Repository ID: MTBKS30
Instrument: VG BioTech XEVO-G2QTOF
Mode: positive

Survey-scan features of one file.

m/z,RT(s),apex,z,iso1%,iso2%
145.952,827,2.5e2,-,-,-
193.930,827,1.4e2,-,-,-
263.867,828,1.6e2,-,-,-
145.957,828,1.3e2,-,-,-
100.932,828,1.8e2,-,-,-
287.889,828,1.1e2,-,-,-
241.886,829,1.8e2,-,-,-
131.972,829,1.3e2,-,-,-
169.979,829,1.1e2,-,-,-
258.888,829,2.4e2,-,-,-
202.951,829,1.2e2,-,-,-
136.953,831,3.6e2,-,-,-
145.931,831,1.7e2,-,-,-
96.962,831,1.6e2,-,-,-
161.967,831,1.6e2,-,-,-
186.985,831,1.1e2,-,-,-
159.965,832,4.7e2,-,-,-
145.954,833,1.8e2,-,-,-
97.968,833,4.5e2,-,-,-
187.961,834,1.5e2,-,-,-
140.998,834,1.2e2,-,-,-
156.963,834,1.1e2,-,-,-
142.960,834,5.2e2,-,-,-
235.870,834,1.2e2,-,-,-
187.965,834,2.3e2,-,-,-
117.934,835,3.0e2,-,-,-
164.947,835,2.3e2,-,-,-
169.969,835,1.1e2,-,-,-
246.861,835,1.2e2,-,-,-
143.961,836,4.2e2,-,-,-
154.961,836,1.3e2,-,-,-
263.864,836,1.2e2,-,-,-
297.082,837,1.1e2,-,-,-
154.991,837,1.3e2,-,-,-
161.969,838,2.3e2,-,-,-
182.963,839,1.7e2,-,-,-
186.980,839,1.4e2,-,-,-
193.928,839,1.0e2,-,-,-
100.930,840,1.7e2,-,-,-
143.961,840,2.6e2,-,-,-
145.955,840,2.2e2,-,-,-
184.984,840,3.3e2,-,-,-
246.865,841,1.5e2,-,-,-
127.038,841,1.2e2,-,-,-
156.968,841,1.4e2,-,-,-
147.931,841,1.1e2,-,-,-
258.882,842,1.9e2,-,-,-
96.963,842,1.2e2,-,-,-
117.934,842,3.6e2,-,-,-
241.884,842,1.3e2,-,-,-
164.943,843,2.4e2,-,-,-
145.951,843,1.4e2,-,-,-
182.960,843,1.8e2,-,-,-
145.931,843,2.7e2,-,-,-
100.931,843,1.3e2,-,-,-
146.942,844,1.7e2,-,-,-
184.986,845,2.6e2,-,-,-
154.965,846,2.1e2,-,-,-
107.955,846,1.1e2,-,-,-
187.960,847,1.8e2,-,-,-
171.993,847,1.2e2,-,-,-
213.923,848,1.1e2,-,-,-
158.002,848,1.1e2,-,-,-
223.060,849,1.1e2,-,-,-
140.965,849,1.3e2,-,-,-
142.963,849,3.3e2,-,-,-
89.940,849,1.7e2,-,-,-
96.960,850,1.9e2,-,-,-
202.953,850,1.3e2,-,-,-
154.992,850,1.1e2,-,-,-
156.965,850,2.1e2,-,-,-
171.989,851,1.2e2,-,-,-
187.964,851,1.8e2,-,-,-
97.968,851,2.8e2,-,-,-
145.955,852,1.6e2,-,-,-
147.938,852,1.1e2,-,-,-
154.964,852,1.6e2,-,-,-
154.967,853,1.5e2,-,-,-
117.936,853,2.8e2,-,-,-
161.969,853,1.8e2,-,-,-
263.869,854,1.1e2,-,-,-
139.967,854,2.2e2,-,-,-
143.964,854,1.5e2,-,-,-
117.934,855,3.0e2,-,-,-
182.959,855,1.7e2,-,-,-
262.858,855,1.1e2,-,-,-
258.883,855,1.6e2,-,-,-
136.951,855,2.6e2,1,17,-
128.949,856,5.0e2,1,14,-
241.882,856,1.1e2,-,-,-
184.985,856,2.9e2,-,-,-
142.958,856,2.6e2,-,-,-
171.993,858,1.7e2,-,-,-
184.962,860,1.5e2,-,-,-
89.939,860,1.0e2,-,-,-
107.950,860,3.2e2,-,-,-
186.984,861,1.1e2,-,-,-
263.862,861,1.6e2,-,-,-
96.961,861,2.4e2,-,-,-
171.993,861,2.2e2,-,-,-
195.910,861,1.3e2,-,-,-
136.953,862,2.2e2,-,-,-
145.953,862,2.2e2,-,-,-
149.932,862,1.1e2,-,-,-
184.989,862,2.1e2,-,-,-
136.947,862,1.3e2,-,-,-
107.950,862,3.2e2,-,-,-
139.960,862,2.0e2,-,-,-
154.968,863,1.1e2,-,-,-
182.961,863,1.6e2,-,-,-
145.934,863,2.1e2,-,-,-
303.885,863,1.1e2,-,-,-
161.969,864,1.7e2,-,-,-
145.929,864,3.5e2,-,-,-
117.932,865,3.0e2,-,-,-
159.962,867,2.5e2,-,-,-
164.946,867,1.2e2,-,-,-
117.935,868,3.8e2,-,-,-
143.958,868,3.6e2,-,-,-
128.969,869,1.1e2,-,-,-
146.939,869,1.6e2,-,-,-
187.963,869,1.3e2,-,-,-
258.885,870,1.4e2,-,-,-
148.974,870,1.1e2,-,-,-
136.952,871,2.0e2,-,-,-
145.934,871,1.5e2,-,-,-
184.986,871,2.7e2,-,-,-
154.969,871,1.3e2,-,-,-
145.953,871,2.6e2,-,-,-
89.939,871,1.1e2,-,-,-
131.968,871,1.1e2,-,-,-
202.948,871,1.1e2,-,-,-
142.961,872,2.7e2,-,-,-
96.962,872,2.3e2,-,-,-
156.964,872,2.6e2,-,-,-
161.967,873,1.5e2,-,-,-
161.970,873,2.4e2,-,-,-
147.931,873,1.2e2,-,-,-
146.938,874,2.2e2,-,-,-
258.886,874,1.6e2,-,-,-
107.954,876,2.6e2,-,-,-
142.964,876,2.1e2,-,-,-
169.975,876,1.4e2,-,-,-
100.928,876,1.3e2,-,-,-
223.062,876,1.2e2,-,-,-
186.984,876,1.2e2,-,-,-
156.965,876,2.1e2,-,-,-
159.972,877,2.8e2,-,-,-
114.970,877,1.1e2,-,-,-
139.963,877,4.3e2,-,-,-
184.992,877,1.5e2,-,-,-
184.983,877,2.1e2,-,-,-
153.127,877,1.3e2,-,-,-
171.995,877,1.1e2,-,-,-
113.969,878,1.2e2,-,-,-
143.959,878,3.8e2,-,-,-
139.961,879,3.0e2,-,-,-
187.960,879,1.1e2,-,-,-
97.968,879,2.6e2,-,-,-
182.965,879,1.9e2,-,-,-
184.986,880,2.8e2,-,-,-
182.962,882,1.7e2,-,-,-
158.003,882,1.1e2,-,-,-
140.993,882,1.4e2,-,-,-
184.988,883,2.2e2,-,-,-
145.932,883,1.8e2,-,-,-
154.967,883,1.3e2,-,-,-
258.887,883,1.2e2,-,-,-
169.976,885,1.1e2,-,-,-
97.970,886,2.5e2,-,-,-
118.938,887,1.8e2,-,-,-
107.954,887,1.8e2,-,-,-
223.065,887,1.5e2,-,-,-
182.966,887,1.1e2,-,-,-
153.131,887,1.1e2,-,-,-
142.963,888,3.4e2,-,-,-
156.968,888,1.3e2,-,-,-
171.991,888,1.7e2,-,-,-
187.963,888,1.6e2,-,-,-
96.958,888,1.4e2,-,-,-
161.967,888,1.3e2,-,-,-
136.952,889,2.0e2,-,-,-
149.929,889,1.4e2,-,-,-
223.062,889,1.2e2,-,-,-
143.960,889,2.3e2,-,-,-
146.938,889,1.5e2,-,-,-
131.968,889,1.1e2,-,-,-
128.949,890,4.6e2,-,-,-
145.954,891,2.1e2,-,-,-
171.993,891,1.7e2,-,-,-
159.967,892,4.4e2,-,-,-
153.128,893,1.3e2,-,-,-
258.888,894,1.5e2,-,-,-
131.929,895,1.2e2,-,-,-
182.963,895,1.9e2,-,-,-
146.936,895,1.8e2,-,-,-
184.963,895,1.7e2,-,-,-
161.967,895,1.4e2,-,-,-
163.942,896,3.1e2,-,-,-
89.937,896,1.1e2,-,-,-
159.969,896,4.5e2,-,-,-
145.926,896,1.8e2,-,-,-
125.985,896,1.1e2,-,-,-
258.885,897,1.6e2,-,-,-
156.966,897,2.7e2,-,-,-
182.987,898,3.9e2,-,-,-
187.962,898,1.7e2,-,-,-
158.000,898,1.3e2,-,-,-
145.928,899,4.1e2,-,-,-
